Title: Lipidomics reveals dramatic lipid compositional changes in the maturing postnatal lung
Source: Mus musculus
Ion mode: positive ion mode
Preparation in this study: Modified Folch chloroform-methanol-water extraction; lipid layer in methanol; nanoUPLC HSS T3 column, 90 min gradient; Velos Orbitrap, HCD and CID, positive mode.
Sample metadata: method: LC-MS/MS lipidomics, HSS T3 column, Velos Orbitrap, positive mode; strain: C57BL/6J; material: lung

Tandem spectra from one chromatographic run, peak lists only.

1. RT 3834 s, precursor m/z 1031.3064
237.077 Th, 999; 239.074 Th, 599; 238.078 Th, 475; 240.073 Th, 151; 225.059 Th, 93; 223.062 Th, 69; 422.071 Th, 68; 498.736 Th, 54; 765.328 Th, 54; 312.315 Th, 52; 440.888 Th, 50; 298.057 Th, 50; 998.254 Th, 49; 608.188 Th, 48; 496.460 Th, 48; 787.122 Th, 47; 856.248 Th, 47; 750.784 Th, 46; 305.037 Th, 45; 646.894 Th, 44; 354.240 Th, 43; 201.235 Th, 43; 719.180 Th, 41

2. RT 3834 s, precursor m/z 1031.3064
982.238 Th, 999; 981.239 Th, 126; 237.007 Th, 42

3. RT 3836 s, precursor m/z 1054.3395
977.223 Th, 999; 1035.923 Th, 201; 446.478 Th, 170; 355.107 Th, 157; 994.788 Th, 152; 861.208 Th, 123; 630.540 Th, 121; 1036.901 Th, 121; 1021.746 Th, 107; 733.695 Th, 106; 1005.238 Th, 104; 955.781 Th, 103; 978.621 Th, 101; 503.111 Th, 97; 341.331 Th, 89; 428.366 Th, 86; 742.671 Th, 82; 281.047 Th, 80; 505.156 Th, 76; 875.167 Th, 75; 891.673 Th, 75; 721.626 Th, 72; 800.882 Th, 72; 845.108 Th, 72; 671.705 Th, 71; 495.447 Th, 63; 467.172 Th, 62; 710.557 Th, 60; 783.799 Th, 59; 443.484 Th, 59; 970.391 Th, 56; 790.706 Th, 55; 408.264 Th, 54; 760.792 Th, 54; 1022.980 Th, 52; 779.887 Th, 50

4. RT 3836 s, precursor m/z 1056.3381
979.125 Th, 999; 1037.948 Th, 570; 429.258 Th, 381; 237.051 Th, 361; 667.161 Th, 339; 996.906 Th, 318; 1007.158 Th, 280; 877.316 Th, 266; 362.093 Th, 232; 688.460 Th, 206; 652.683 Th, 205; 751.141 Th, 203; 716.264 Th, 201; 446.663 Th, 199; 447.443 Th, 198; 266.993 Th, 197; 756.396 Th, 197; 633.858 Th, 192; 475.893 Th, 191; 281.072 Th, 184; 907.901 Th, 181; 354.951 Th, 177; 607.041 Th, 164; 923.866 Th, 164; 874.153 Th, 157; 818.859 Th, 148; 996.199 Th, 142; 1005.325 Th, 142; 563.180 Th, 133; 584.468 Th, 132; 826.589 Th, 126; 612.603 Th, 124; 489.284 Th, 122; 859.846 Th, 116; 711.097 Th, 114; 740.929 Th, 107

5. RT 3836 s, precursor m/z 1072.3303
355.977 Th, 999; 430.086 Th, 695; 1054.122 Th, 623; 281.231 Th, 568; 355.184 Th, 548; 431.181 Th, 512; 752.517 Th, 486; 265.011 Th, 454; 446.136 Th, 420; 1013.493 Th, 379; 535.347 Th, 263; 523.375 Th, 259; 267.942 Th, 252; 371.200 Th, 246; 505.259 Th, 243; 894.911 Th, 239; 784.694 Th, 234; 815.711 Th, 228; 445.159 Th, 226; 1009.730 Th, 223; 265.963 Th, 222; 282.925 Th, 218; 963.312 Th, 216; 237.089 Th, 210; 1035.927 Th, 205; 1037.037 Th, 203; 462.340 Th, 193; 923.893 Th, 191; 372.176 Th, 191; 549.585 Th, 191; 447.060 Th, 180; 519.118 Th, 173; 711.539 Th, 154; 264.247 Th, 136; 250.846 Th, 125; 417.386 Th, 117

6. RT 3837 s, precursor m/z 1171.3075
1154.924 Th, 999; 1113.689 Th, 910; 464.336 Th, 663; 490.268 Th, 616; 1154.317 Th, 386; 856.462 Th, 372; 550.364 Th, 364; 655.533 Th, 306; 1153.668 Th, 303; 825.955 Th, 213; 649.628 Th, 185; 566.439 Th, 165; 521.221 Th, 155; 523.431 Th, 122; 549.480 Th, 54

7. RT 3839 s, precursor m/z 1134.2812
355.044 Th, 999; 447.122 Th, 639; 373.075 Th, 623; 371.054 Th, 574; 357.059 Th, 542; 372.023 Th, 514; 356.081 Th, 474; 445.174 Th, 450; 448.095 Th, 412; 431.190 Th, 401; 343.106 Th, 387; 430.166 Th, 312; 446.214 Th, 306; 429.173 Th, 298; 341.027 Th, 276; 358.085 Th, 271; 374.070 Th, 268; 505.211 Th, 225; 521.113 Th, 215; 342.143 Th, 186; 449.165 Th, 174; 519.324 Th, 164; 281.077 Th, 162; 326.966 Th, 159; 267.054 Th, 156; 359.109 Th, 151; 283.036 Th, 146; 432.244 Th, 144; 594.974 Th, 138; 269.054 Th, 130; 252.983 Th, 111; 326.056 Th, 97; 1116.826 Th, 93; 808.524 Th, 89; 520.192 Th, 87; 1085.253 Th, 80

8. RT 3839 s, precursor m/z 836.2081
776.609 Th, 999; 777.596 Th, 535; 266.955 Th, 106; 340.973 Th, 72; 252.941 Th, 71; 326.962 Th, 70; 401.026 Th, 52; 652.600 Th, 46

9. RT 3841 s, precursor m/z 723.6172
184.072 Th, 999; 186.076 Th, 345; 185.076 Th, 323; 686.477 Th, 169; 533.384 Th, 150; 713.194 Th, 147; 171.855 Th, 145; 376.209 Th, 144; 372.292 Th, 142; 582.669 Th, 139; 278.071 Th, 137; 385.896 Th, 136; 576.730 Th, 134; 467.319 Th, 130; 102.050 Th, 127; 95.036 Th, 119; 105.103 Th, 110

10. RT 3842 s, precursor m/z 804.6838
663.631 Th, 999; 184.024 Th, 929; 185.005 Th, 214; 786.718 Th, 177; 745.376 Th, 112; 186.016 Th, 107; 662.635 Th, 92; 661.618 Th, 41

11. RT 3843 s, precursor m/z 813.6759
183.973 Th, 999; 796.646 Th, 219; 185.005 Th, 139

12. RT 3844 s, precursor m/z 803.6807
662.678 Th, 999; 184.078 Th, 755; 185.048 Th, 139; 785.724 Th, 128; 661.699 Th, 77; 186.055 Th, 44

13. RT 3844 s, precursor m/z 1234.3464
1186.184 Th, 999; 821.748 Th, 239; 828.988 Th, 194; 948.295 Th, 127; 430.076 Th, 126; 1185.155 Th, 123; 583.542 Th, 108; 1200.405 Th, 97; 250.945 Th, 68; 280.956 Th, 67; 602.456 Th, 66; 853.558 Th, 64; 632.540 Th, 50; 341.195 Th, 47

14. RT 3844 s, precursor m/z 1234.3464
1185.274 Th, 999; 429.045 Th, 306; 827.027 Th, 211; 1216.242 Th, 188; 821.795 Th, 185; 503.017 Th, 183; 1204.601 Th, 173; 1228.188 Th, 164; 833.582 Th, 120; 498.340 Th, 119; 630.519 Th, 117; 814.270 Th, 111; 371.099 Th, 96; 838.798 Th, 94; 964.948 Th, 92; 612.448 Th, 88; 928.821 Th, 85; 548.422 Th, 85; 772.288 Th, 81; 636.198 Th, 63; 667.853 Th, 58; 782.436 Th, 57; 250.844 Th, 57; 404.319 Th, 56; 1158.000 Th, 55; 355.084 Th, 50; 978.601 Th, 48; 787.676 Th, 47; 625.416 Th, 41

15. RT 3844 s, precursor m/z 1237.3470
1188.269 Th, 999; 430.918 Th, 224; 836.079 Th, 180; 836.780 Th, 177; 1202.178 Th, 176; 375.048 Th, 135; 429.023 Th, 131; 523.470 Th, 124; 1187.227 Th, 119; 1191.314 Th, 105; 357.152 Th, 94; 281.058 Th, 86; 430.028 Th, 80; 282.186 Th, 79; 356.192 Th, 79; 827.587 Th, 76; 1112.000 Th, 75; 631.263 Th, 74; 634.369 Th, 73; 504.094 Th, 66; 1204.817 Th, 66; 602.339 Th, 61; 828.689 Th, 61; 584.533 Th, 60; 790.607 Th, 60; 1177.966 Th, 49; 1168.491 Th, 45

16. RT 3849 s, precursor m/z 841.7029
184.002 Th, 999; 823.726 Th, 213; 700.739 Th, 133; 656.661 Th, 120; 184.934 Th, 57

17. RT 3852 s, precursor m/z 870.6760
184.045 Th, 999; 184.984 Th, 247; 685.660 Th, 219; 186.028 Th, 71

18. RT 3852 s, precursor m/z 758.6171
741.624 Th, 999; 411.352 Th, 529; 184.029 Th, 375; 541.438 Th, 339; 569.446 Th, 287; 437.359 Th, 159; 364.236 Th, 90; 281.012 Th, 88; 503.094 Th, 87; 313.223 Th, 68; 392.277 Th, 56; 723.602 Th, 56; 517.483 Th, 53; 429.154 Th, 53; 740.605 Th, 53; 465.411 Th, 49

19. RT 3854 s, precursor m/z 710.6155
521.454 Th, 999; 493.448 Th, 912; 492.457 Th, 650; 520.465 Th, 619; 412.335 Th, 597; 413.336 Th, 510; 411.383 Th, 249; 491.460 Th, 176; 693.612 Th, 171; 519.486 Th, 148; 494.414 Th, 69; 495.447 Th, 48; 264.201 Th, 48; 263.313 Th, 44; 439.418 Th, 44; 675.684 Th, 41

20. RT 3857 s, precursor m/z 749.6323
364.293 Th, 999; 705.539 Th, 754; 184.017 Th, 562; 387.256 Th, 326; 390.322 Th, 311; 732.542 Th, 296; 626.608 Th, 259; 185.047 Th, 216; 609.496 Th, 180; 186.089 Th, 94; 365.291 Th, 69; 749.638 Th, 52; 361.271 Th, 50; 266.280 Th, 46; 366.319 Th, 43

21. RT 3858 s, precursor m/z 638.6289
620.643 Th, 999; 283.294 Th, 130; 311.321 Th, 99; 621.641 Th, 69

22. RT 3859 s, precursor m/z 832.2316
355.068 Th, 999; 299.060 Th, 516; 221.083 Th, 378; 149.044 Th, 319; 359.026 Th, 294; 285.008 Th, 280; 281.049 Th, 255; 239.093 Th, 239; 184.072 Th, 227; 415.034 Th, 221; 225.041 Th, 190; 167.054 Th, 114; 344.974 Th, 112; 341.016 Th, 107; 400.982 Th, 79; 418.992 Th, 64; 429.086 Th, 58

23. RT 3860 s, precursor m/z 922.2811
237.022 Th, 999; 311.037 Th, 135; 355.037 Th, 134; 371.139 Th, 132; 429.114 Th, 88; 207.001 Th, 79; 281.010 Th, 70; 815.252 Th, 61; 445.086 Th, 60; 459.052 Th, 58; 385.156 Th, 58; 607.247 Th, 56; 503.045 Th, 47; 340.970 Th, 46; 533.180 Th, 46; 903.195 Th, 43

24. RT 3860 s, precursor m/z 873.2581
183.969 Th, 999; 855.799 Th, 336; 854.778 Th, 308; 813.738 Th, 303; 599.532 Th, 296; 687.715 Th, 239; 185.001 Th, 231; 814.720 Th, 224; 731.664 Th, 183; 690.175 Th, 129; 186.087 Th, 83; 593.283 Th, 82; 856.872 Th, 80; 843.676 Th, 68; 608.766 Th, 67; 713.894 Th, 49; 689.120 Th, 48

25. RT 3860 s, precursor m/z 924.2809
237.077 Th, 999; 238.078 Th, 224; 239.074 Th, 184; 311.096 Th, 50; 223.062 Th, 49

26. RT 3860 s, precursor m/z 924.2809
237.002 Th, 999; 238.019 Th, 329; 239.018 Th, 240; 311.025 Th, 158; 817.096 Th, 107; 355.017 Th, 106; 905.321 Th, 105; 372.068 Th, 92; 281.045 Th, 87; 206.994 Th, 79; 371.061 Th, 70; 431.077 Th, 69; 429.162 Th, 68; 341.047 Th, 64; 535.139 Th, 64; 357.067 Th, 59; 313.050 Th, 56; 609.269 Th, 55; 447.107 Th, 52; 356.070 Th, 49; 505.173 Th, 44

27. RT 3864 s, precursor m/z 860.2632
801.542 Th, 999; 842.763 Th, 682; 843.729 Th, 508; 841.746 Th, 455; 184.119 Th, 442; 802.728 Th, 417; 800.669 Th, 386; 831.547 Th, 319; 547.593 Th, 282; 561.491 Th, 275; 719.853 Th, 268; 587.535 Th, 268; 588.707 Th, 252; 839.097 Th, 251; 565.592 Th, 251; 539.653 Th, 234; 685.783 Th, 230; 513.909 Th, 223; 514.594 Th, 217; 489.292 Th, 196; 677.645 Th, 161; 675.729 Th, 160; 689.988 Th, 149; 825.819 Th, 148; 799.391 Th, 146; 495.218 Th, 142; 522.618 Th, 138; 581.212 Th, 135; 773.474 Th, 131; 480.551 Th, 127; 711.397 Th, 126; 512.493 Th, 124; 725.198 Th, 122; 184.991 Th, 110; 832.548 Th, 110; 720.632 Th, 105

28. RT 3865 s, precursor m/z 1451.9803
718.747 Th, 999; 901.776 Th, 585; 850.627 Th, 553; 748.685 Th, 506; 915.776 Th, 477; 1435.147 Th, 341; 900.681 Th, 340; 904.033 Th, 308; 734.510 Th, 282; 1181.751 Th, 249; 1091.605 Th, 196; 851.587 Th, 190; 877.581 Th, 158; 602.394 Th, 131

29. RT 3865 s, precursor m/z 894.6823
184.033 Th, 999; 709.655 Th, 255; 876.668 Th, 122; 753.667 Th, 81; 835.690 Th, 79; 340.986 Th, 75; 185.116 Th, 68; 281.064 Th, 49

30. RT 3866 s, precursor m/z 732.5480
183.998 Th, 999; 467.386 Th, 419; 411.316 Th, 235; 715.603 Th, 160; 459.313 Th, 59; 714.631 Th, 57; 515.451 Th, 51; 287.252 Th, 51; 599.593 Th, 49; 364.291 Th, 41
